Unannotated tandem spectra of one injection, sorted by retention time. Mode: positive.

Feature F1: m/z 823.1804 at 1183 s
103.076 (8),
143.035 (5),
173.105 (6),
185.171 (5),
267.162 (6),
299.310 (8),
311.995 (5),
353.068 (5),
390.206 (6),
392.121 (6),
423.053 (6),
435.166 (5),
443.308 (5),
489.181 (5),
508.104 (5),
554.009 (100),
555.004 (13),
565.189 (5),
569.977 (6),
598.039 (5),
699.244 (5),
762.506 (5)

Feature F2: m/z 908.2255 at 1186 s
167.057 (19),
223.065 (32),
225.045 (12),
239.097 (10),
285.010 (20),
297.086 (12),
299.059 (56),
341.022 (13),
355.069 (100),
356.070 (32),
357.065 (15),
359.028 (26),
361.013 (9),
371.102 (35),
372.095 (12),
373.078 (21),
415.042 (11),
429.087 (54),
430.076 (17),
445.115 (12),
446.113 (10),
554.004 (27)

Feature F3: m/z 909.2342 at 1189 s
223.068 (16),
225.044 (14),
281.052 (10),
285.006 (20),
297.083 (14),
298.082 (10),
299.063 (42),
301.058 (17),
303.019 (8),
341.015 (11),
355.068 (100),
356.074 (22),
357.066 (18),
359.026 (22),
360.033 (21),
371.100 (36),
372.103 (11),
373.087 (9),
374.088 (9),
429.091 (25),
430.088 (8),
445.117 (9)

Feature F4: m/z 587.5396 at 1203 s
135.002 (74),
135.098 (62),
138.904 (63),
164.131 (75),
209.034 (80),
250.181 (84),
251.029 (86),
252.856 (64),
253.996 (62),
266.007 (62),
267.006 (100),
276.196 (75),
290.923 (69),
301.000 (68),
306.238 (82),
340.223 (64),
345.004 (89),
379.112 (68),
396.361 (82),
455.984 (76),
531.267 (63),
557.989 (79)

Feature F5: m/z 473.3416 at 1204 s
111.078 (5),
162.996 (4),
206.127 (4),
218.076 (4),
224.147 (5),
239.238 (4),
264.198 (4),
272.998 (4),
277.970 (8),
295.152 (6),
301.167 (4),
315.970 (5),
338.993 (5),
353.168 (4),
353.241 (4),
359.251 (6),
361.150 (4),
379.194 (5),
389.235 (6),
409.210 (4),
471.335 (19),
473.344 (100)

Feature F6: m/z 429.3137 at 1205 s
109.012 (3),
137.067 (2),
158.959 (3),
167.052 (2),
185.111 (3),
191.024 (2),
193.120 (2),
203.057 (3),
213.056 (2),
222.096 (2),
224.153 (2),
240.104 (2),
251.036 (2),
257.176 (2),
266.139 (2),
279.161 (2),
298.164 (4),
311.297 (3),
382.257 (2),
427.258 (3),
427.305 (16),
429.318 (100)

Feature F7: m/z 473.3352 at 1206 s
140.068 (8),
140.904 (9),
149.098 (11),
177.016 (9),
189.015 (9),
197.070 (8),
207.028 (11),
222.126 (9),
229.133 (8),
230.049 (8),
248.063 (8),
256.134 (9),
267.007 (13),
303.139 (7),
316.196 (9),
323.087 (9),
337.181 (10),
410.081 (8),
417.296 (8),
444.333 (9),
471.328 (100),
471.387 (10)

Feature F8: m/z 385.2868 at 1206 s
127.097 (31),
131.006 (56),
133.982 (34),
154.086 (36),
169.051 (43),
173.030 (40),
174.093 (37),
175.030 (35),
192.965 (36),
203.090 (36),
211.142 (38),
212.974 (33),
239.139 (38),
251.036 (49),
255.098 (40),
294.071 (48),
315.232 (35),
316.193 (34),
323.139 (36),
333.168 (35),
382.308 (31),
383.281 (100)

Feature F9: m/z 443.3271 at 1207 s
122.982 (62),
131.008 (69),
165.048 (48),
169.979 (63),
173.074 (57),
174.996 (47),
176.065 (47),
181.116 (50),
226.140 (51),
230.984 (53),
249.028 (69),
249.150 (55),
251.034 (99),
259.066 (62),
312.175 (55),
317.004 (69),
329.115 (52),
399.245 (54),
407.246 (49),
424.287 (50),
441.275 (100),
441.312 (59)

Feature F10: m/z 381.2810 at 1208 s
126.089 (18),
127.064 (8),
128.087 (8),
154.085 (7),
176.039 (8),
176.060 (14),
179.085 (7),
180.110 (9),
206.112 (12),
225.158 (14),
234.110 (19),
237.158 (7),
279.170 (30),
290.097 (7),
291.165 (33),
292.175 (10),
295.192 (7),
305.198 (9),
315.004 (8),
336.227 (75),
345.160 (7),
381.285 (100)

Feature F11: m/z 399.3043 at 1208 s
120.905 (5),
123.043 (11),
154.876 (6),
156.139 (5),
194.113 (6),
196.966 (6),
205.968 (7),
225.162 (5),
227.025 (5),
246.101 (6),
281.003 (6),
286.012 (5),
291.170 (12),
292.171 (5),
313.161 (5),
313.249 (7),
336.235 (8),
343.224 (7),
352.224 (5),
382.236 (5),
397.288 (9),
399.306 (100)

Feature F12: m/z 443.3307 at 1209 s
120.989 (9),
131.007 (5),
157.046 (6),
160.029 (4),
171.130 (6),
173.040 (4),
183.009 (4),
231.074 (4),
246.012 (4),
251.033 (6),
273.141 (4),
284.191 (4),
294.131 (4),
297.115 (4),
313.177 (5),
319.081 (4),
324.175 (4),
385.179 (4),
396.249 (5),
441.262 (4),
441.316 (10),
443.335 (100)

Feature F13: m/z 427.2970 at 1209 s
137.011 (6),
137.054 (6),
142.937 (8),
156.989 (6),
158.966 (7),
161.015 (8),
175.036 (14),
177.087 (7),
179.064 (6),
187.114 (8),
198.966 (7),
220.181 (8),
252.089 (6),
295.166 (6),
298.165 (15),
371.171 (10),
381.277 (8),
383.234 (6),
391.225 (7),
424.315 (8),
425.290 (8),
427.302 (100)

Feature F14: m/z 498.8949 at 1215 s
103.041 (4),
123.043 (5),
158.964 (100),
159.969 (12),
161.027 (3),
164.920 (3),
176.985 (3),
180.091 (3),
207.098 (4),
212.025 (3),
226.951 (87),
228.013 (3),
239.040 (3),
245.079 (3),
284.935 (4),
288.056 (3),
331.058 (4),
363.190 (3),
433.252 (6),
436.288 (4),
451.271 (9),
496.297 (5)

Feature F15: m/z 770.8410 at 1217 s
158.963 (12),
226.951 (100),
294.943 (5),
362.927 (19),
430.914 (10),
498.899 (4)

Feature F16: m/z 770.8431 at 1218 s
158.963 (14),
226.951 (100),
227.953 (3),
294.938 (5),
362.926 (27),
430.916 (12)

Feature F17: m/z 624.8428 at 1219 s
158.964 (5),
216.923 (8),
226.951 (15),
289.942 (3),
393.965 (3),
415.973 (3),
455.987 (3),
475.988 (3),
477.995 (6),
540.001 (10),
541.009 (3),
558.019 (5),
622.029 (100),
623.028 (16)

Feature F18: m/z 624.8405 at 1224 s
158.965 (6),
216.919 (8),
218.921 (3),
226.951 (14),
331.951 (2),
351.960 (3),
393.965 (3),
455.989 (5),
475.995 (5),
477.985 (6),
540.006 (12),
541.008 (2),
558.010 (4),
622.024 (100),
623.030 (15)

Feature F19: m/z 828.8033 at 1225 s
98.918 (5),
132.069 (5),
158.964 (13),
200.951 (6),
216.924 (35),
218.920 (25),
226.950 (100),
227.954 (7),
294.935 (6),
336.927 (5),
352.895 (26),
362.925 (21),
401.039 (5),
420.882 (32),
422.879 (11),
430.910 (16),
488.873 (11),
513.218 (9),
556.852 (8),
660.851 (5),
760.521 (4),
762.500 (5)

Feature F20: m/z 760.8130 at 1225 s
140.068 (5),
158.966 (8),
212.987 (4),
216.923 (44),
218.919 (17),
226.949 (100),
243.933 (5),
251.021 (4),
282.967 (5),
284.912 (6),
294.935 (5),
336.926 (5),
352.889 (16),
357.142 (4),
362.921 (12),
420.879 (13),
430.910 (6),
475.224 (4),
490.871 (4),
519.253 (4),
666.007 (4),
756.975 (4)

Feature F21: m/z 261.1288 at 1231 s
103.130 (8),
136.040 (6),
149.103 (5),
162.988 (8),
164.114 (11),
171.016 (7),
177.109 (7),
186.085 (7),
206.106 (6),
219.119 (6),
225.127 (6),
231.961 (5),
236.129 (8),
240.196 (6),
253.161 (8),
254.974 (7),
256.197 (7),
261.132 (100)

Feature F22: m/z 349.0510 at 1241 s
97.030 (7),
116.980 (6),
137.046 (100),
138.150 (7),
151.034 (8),
152.056 (19),
157.060 (7),
158.087 (7),
173.061 (7),
194.861 (6),
202.977 (7),
205.063 (8),
208.016 (6),
209.134 (7),
224.133 (10),
243.010 (6),
243.925 (8),
268.940 (9),
285.899 (8),
329.235 (7),
331.952 (7),
342.653 (7)

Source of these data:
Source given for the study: Colostethus panamansis
Mass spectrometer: maXis
Setting: ventral skin
Medium: R2A broth
Extract: ethyl acetate
Study: 3D molecular cartography of the Panamanian rocket frog Colostethus panamansis (Dendrobatidae)
MassIVE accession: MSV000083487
